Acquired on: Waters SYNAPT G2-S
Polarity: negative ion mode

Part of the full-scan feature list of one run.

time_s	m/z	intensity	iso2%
269	344.147	4.5e4	-
270	231.033	5.2e4	-
271	208.065	5.6e4	4
274	233.013	1.4e6	4
274	153.055	6.9e4	1
274	489.016	5.3e4	11
279	176.002	3.4e4	4
285	172.991	1.0e6	3
285	368.973	1.1e5	9
288	428.995	4.5e4	11
289	233.013	3.4e5	4
290	259.130	4.7e4	-
302	218.104	1.3e6	1
302	459.198	1.7e5	3
302	338.054	8.7e4	5
302	146.082	7.9e4	-
304	167.035	2.3e5	1
304	152.011	5.7e4	-
304	488.087	3.7e4	8
306	246.993	1.0e6	4
306	383.082	4.4e5	5
307	516.976	8.2e4	12
309	500.014	3.6e4	8
310	380.064	7.5e5	2
310	402.046	7.0e4	3
310	783.120	5.6e4	8
310	275.024	5.4e4	3
311	188.986	4.2e4	5
311	411.111	3.5e4	7
312	287.126	2.1e5	2
313	277.040	3.7e5	4
315	217.018	8.7e5	3
318	284.028	5.3e4	9
319	261.008	1.2e5	3
323	230.997	2.9e6	4
323	484.986	4.0e5	11
323	151.040	1.7e5	1
323	738.974	5.3e4	21
323	652.128	3.3e4	16
324	350.947	4.4e4	-
331	373.116	4.0e5	3
331	493.066	4.0e4	6
332	158.082	3.3e4	-
333	233.012	7.5e4	4
333	303.073	5.9e4	-
333	400.138	3.5e4	-
334	401.122	3.4e4	-
335	238.076	6.2e4	4
337	509.104	3.6e4	10
339	261.008	8.3e4	4
339	539.115	7.0e4	11
340	752.127	6.5e4	18
341	274.094	3.8e4	2
343	212.003	3.4e6	4
343	681.990	9.2e4	17
344	446.996	6.2e5	9
344	916.984	3.9e4	24
346	181.051	3.3e4	-
347	331.953	4.1e4	-
351	419.068	2.7e5	7
351	654.062	4.5e4	16
351	347.093	4.0e4	7
351	395.067	3.7e4	7
352	382.102	4.3e4	-
352	299.126	4.1e4	-
354	273.146	3.4e4	-
356	383.083	3.2e5	6
356	618.076	3.6e4	16
357	158.082	1.0e5	1
357	393.076	3.7e4	-
361	380.064	4.0e4	4
361	324.074	3.5e4	-
362	230.997	3.9e5	4
362	465.991	8.5e4	11
362	217.018	4.9e4	4
362	187.007	4.9e4	4
363	695.171	3.0e5	12
363	908.184	1.3e5	21
363	270.008	3.7e4	-
367	246.992	1.6e5	3
367	539.115	6.0e4	13
367	167.035	4.4e4	-
367	752.127	3.5e4	20
368	308.082	4.4e4	-
369	202.018	3.2e4	7
371	425.127	3.5e4	-
371	380.157	3.3e4	-
372	323.089	6.3e4	-
374	482.022	2.2e5	10
374	160.040	9.8e4	-
374	204.030	6.7e4	-
375	247.029	4.0e6	4
375	172.991	3.7e5	3
375	517.048	3.5e5	10
375	167.071	9.4e4	-
375	152.047	5.9e4	-
375	443.011	5.2e4	10
377	224.057	7.3e4	-
378	695.170	8.2e4	13
380	531.027	9.2e4	14
381	181.050	1.6e5	1
381	151.040	4.5e4	-
381	217.018	4.2e4	6
382	261.008	3.3e6	4
382	230.997	6.8e5	4
382	343.105	5.0e5	2
382	545.007	2.2e5	12
382	496.001	8.9e4	11
382	514.996	8.5e4	12
385	423.062	1.1e5	-
387	197.045	3.3e4	-
388	228.088	5.5e4	-
389	247.028	9.9e5	4
389	345.040	5.2e4	9
389	482.021	4.0e4	12
389	235.072	3.9e4	-
391	245.013	8.5e5	2
391	165.055	1.1e5	-
391	269.067	6.1e4	-
391	307.086	3.6e4	-
392	175.061	2.8e5	1
392	407.103	4.5e4	-
393	380.096	6.0e4	8
393	414.146	4.6e4	7
393	627.158	4.1e4	15
394	144.045	4.2e4	-
395	246.044	1.7e5	-
395	425.056	4.0e4	-
396	243.034	1.7e6	3
396	230.997	1.7e5	4
396	509.057	9.0e4	11
396	527.032	6.7e4	15
396	478.026	4.5e4	13
396	151.039	3.8e4	-
396	574.103	3.5e4	10
397	308.078	4.6e5	2
397	242.049	8.6e4	-
398	261.008	2.0e6	4
398	409.082	5.8e5	6
398	279.102	2.4e5	4
398	181.050	8.6e4	2
398	493.151	5.0e4	9
399	275.023	9.8e4	5
399	545.006	7.8e4	18
399	496.001	6.6e4	13
399	195.066	3.4e4	-
399	423.061	3.2e4	-
400	531.027	1.1e5	14
400	517.047	7.8e4	12
401	247.028	3.4e6	4
401	167.071	3.1e5	1
402	331.098	3.0e6	5
402	245.049	4.5e5	-
402	307.092	6.0e4	-
402	685.186	5.4e4	-
402	211.061	4.0e4	-
402	601.117	3.9e4	-
403	566.091	1.1e5	13
403	178.050	8.9e4	-
403	353.080	4.6e4	-
404	293.016	2.0e5	8
404	229.054	1.2e5	-
404	676.163	1.1e5	13
404	463.152	5.9e4	7
404	165.055	3.4e4	-
404	229.017	3.4e4	-
405	429.051	4.4e5	6
405	451.033	3.5e4	-
407	357.119	3.8e5	3
408	245.012	2.5e5	2
408	242.996	8.1e4	-
408	482.020	6.1e4	-
408	315.017	3.3e4	-
409	258.991	3.4e4	-
410	446.994	2.7e5	9
410	309.101	1.1e5	4
410	681.986	3.3e4	18
410	495.999	3.3e4	-
411	629.119	6.6e5	9
411	607.086	1.9e5	16
411	350.000	5.0e4	-
411	864.112	3.8e4	20
411	248.095	3.8e4	-
412	212.002	4.0e6	4
412	261.043	7.6e5	3
412	425.055	8.8e4	-
412	394.076	5.2e4	11
412	496.035	3.8e4	10
412	317.087	3.4e4	17
413	178.050	1.5e5	-
413	371.098	1.5e5	3
413	355.103	1.2e5	-
413	134.060	9.2e4	-
413	353.070	7.8e4	9
413	393.085	6.8e4	-
413	290.981	4.6e4	-
413	252.087	4.5e4	-
413	233.084	3.3e4	-
414	308.098	3.6e5	-
414	357.119	1.6e5	-
414	231.032	4.7e4	-
414	291.017	3.2e4	-
415	259.028	3.1e5	-
416	510.015	2.7e5	10
416	573.036	1.2e5	11
416	195.065	9.9e4	-
417	275.023	4.1e6	4
417	273.007	5.3e5	-
417	193.050	1.5e5	-
417	571.021	3.6e4	-
418	389.102	1.0e5	5
418	543.025	6.4e4	13
418	455.098	3.4e4	-
419	245.012	1.8e6	3
419	261.007	3.1e5	4
419	245.048	2.5e5	3
419	480.004	1.2e5	10
419	165.055	4.4e4	-
419	513.015	4.2e4	-
420	549.162	1.8e6	5
420	784.155	7.8e4	13
420	278.999	5.3e4	-
420	795.220	5.2e4	15
420	762.173	3.8e4	16
421	313.086	9.0e4	-
421	571.144	8.3e4	7
422	231.033	4.2e5	3
422	215.001	7.1e4	4
422	230.024	6.3e4	-
422	293.015	5.4e4	9
422	348.129	4.5e4	33
423	261.043	7.3e5	4
423	493.136	8.1e4	-
423	496.035	3.2e4	-
425	331.097	5.8e5	7
425	345.113	3.3e5	5
425	269.114	6.2e4	-
425	255.088	5.7e4	-
427	443.168	4.1e5	3
427	535.183	1.6e5	6
427	375.131	1.2e5	-
427	367.090	3.6e4	-
428	457.147	4.1e5	3
428	281.114	8.2e4	-
428	479.129	4.6e4	6
428	568.206	4.0e4	-
428	275.004	3.4e4	15
428	364.016	3.4e4	-
429	245.012	4.9e5	3
429	401.157	2.7e5	3
429	192.066	1.3e5	-
429	407.123	6.5e4	-
429	459.247	6.2e4	-
430	319.140	1.3e5	-
430	203.001	8.6e4	-
430	365.070	4.8e4	-
430	455.069	3.6e4	16
430	294.102	3.6e4	-
431	222.080	1.3e5	-
431	685.274	1.1e5	9
431	273.091	8.8e4	6
431	237.088	8.6e4	-
431	291.091	6.8e4	4
431	501.108	3.8e4	-
431	235.101	3.7e4	-
432	273.007	9.2e4	-
432	249.007	5.1e4	-
433	295.130	3.1e5	-
434	335.117	2.7e5	4
434	535.183	1.4e5	7
435	549.163	8.9e5	-
435	571.145	1.5e5	-
435	423.076	1.0e5	-
435	383.081	5.1e4	-
435	423.145	5.0e4	-
435	420.094	3.3e4	-
436	425.157	2.2e5	6
436	172.097	5.5e4	-
436	557.098	5.2e4	-
436	337.132	4.6e4	-
437	551.151	1.1e6	10
437	301.141	8.7e5	2
437	477.163	9.2e4	59
437	293.106	5.2e4	-
437	708.132	3.4e4	-
438	348.087	1.5e6	-
438	447.156	1.1e5	8
438	429.050	9.8e4	8
438	370.069	9.3e4	-
438	593.088	5.9e4	14
438	314.099	4.6e4	-
438	283.130	4.4e4	-
438	573.133	4.1e4	17
438	485.113	3.7e4	10
439	508.108	7.8e4	13
439	236.059	5.9e4	-
440	404.193	1.1e6	3
440	439.072	8.5e4	-
440	383.044	4.2e4	-
440	347.135	3.7e4	-
440	347.172	3.6e4	-
441	390.066	5.7e4	-
441	523.219	5.2e4	-
441	307.086	3.3e4	-
443	383.081	2.6e5	-
443	339.004	4.1e4	14
443	209.085	3.9e4	-
444	537.199	1.3e5	8
444	590.285	9.4e4	6
444	172.097	6.3e4	-
444	391.107	6.0e4	-
444	393.050	4.7e4	23
445	435.142	2.0e5	4
445	182.082	5.2e4	-
446	189.076	1.4e5	-
446	734.889	8.3e4	-
446	317.124	5.3e4	-
446	214.108	4.2e4	-
446	335.123	4.2e4	-
447	170.082	7.8e4	-
447	283.083	7.7e4	-
447	293.016	6.7e4	7
448	453.088	4.1e6	7
448	437.093	6.8e5	-
448	475.070	2.6e5	7
448	418.210	1.6e5	-
448	929.168	1.4e5	-
448	231.077	1.3e5	6
448	439.106	9.9e4	-
448	203.002	8.9e4	5
448	420.077	7.4e4	-
448	395.096	6.8e4	11
448	373.129	5.6e4	-
448	555.247	4.8e4	-
449	293.064	4.0e5	7
449	373.115	4.4e4	-
449	235.101	4.0e4	-
450	184.098	2.7e5	-
450	456.159	6.9e4	-
450	223.064	5.6e4	-
450	547.148	4.3e4	-
451	523.221	9.4e5	-
451	347.187	3.1e5	-
451	365.085	4.3e4	-
451	205.108	3.8e4	-
451	709.202	3.4e4	-
451	475.163	3.2e4	-
452	577.302	1.9e5	-
453	635.202	1.2e6	6
453	328.087	3.7e4	-
455	374.136	7.4e4	-
455	251.104	7.4e4	-
455	285.008	3.8e4	-
456	503.143	2.6e5	41
456	313.094	2.4e5	-
456	242.140	1.3e5	-
456	343.104	5.1e4	-
456	385.115	4.4e4	-
456	537.200	4.3e4	-
457	172.098	1.1e6	1
457	510.110	4.9e5	7
457	417.051	6.6e4	-
457	525.124	5.3e4	-
457	299.060	4.2e4	-
457	495.225	4.0e4	-
457	532.091	3.4e4	-
458	611.111	5.9e5	11
458	367.186	1.6e5	-
458	423.113	1.0e5	8
458	405.051	5.2e4	98
458	453.215	4.6e4	8
458	491.157	4.5e4	-
458	337.150	3.5e4	-
459	549.164	2.3e5	-
459	669.280	2.0e5	-
459	217.108	7.3e4	-
459	289.075	4.5e4	-
459	633.093	4.1e4	13
459	219.124	3.8e4	-
460	349.150	7.0e4	-
460	321.156	4.1e4	-
461	695.223	1.4e5	8
461	681.207	9.0e4	8
462	477.178	3.4e5	5
462	551.179	1.5e5	6
462	187.007	8.7e4	4
462	245.013	8.2e4	4
462	519.152	5.4e4	-
462	204.066	4.5e4	-
462	553.231	3.9e4	13
462	165.055	3.8e4	-
462	345.170	3.8e4	33
463	412.156	1.2e6	6
463	281.115	2.5e5	15
463	673.311	1.4e5	9
463	244.119	8.5e4	-
463	348.149	7.1e4	-
463	217.017	5.5e4	-
463	369.066	5.0e4	-
463	434.138	3.8e4	-
